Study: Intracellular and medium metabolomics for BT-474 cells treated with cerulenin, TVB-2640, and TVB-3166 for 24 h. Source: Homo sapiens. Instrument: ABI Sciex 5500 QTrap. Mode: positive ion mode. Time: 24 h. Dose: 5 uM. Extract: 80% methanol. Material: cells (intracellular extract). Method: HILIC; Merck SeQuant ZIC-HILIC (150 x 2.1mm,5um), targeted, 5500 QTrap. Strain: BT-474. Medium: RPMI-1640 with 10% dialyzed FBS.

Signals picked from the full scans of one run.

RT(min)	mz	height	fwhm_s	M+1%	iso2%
4.42	69.070	5.2e6	16	-	-
4.44	86.096	5.5e6	29	-	-
4.52	456.800	1.6e2	8	-	-
5.83	122.027	2.4e6	12	-	-
5.99	90.055	8.4e4	15	-	-
6.40	90.055	5.5e6	13	-	-
6.78	90.055	4.2e5	11	-	-
6.99	76.039	2.7e6	12	-	-
10.19	60.080	7.7e5	17	-	-
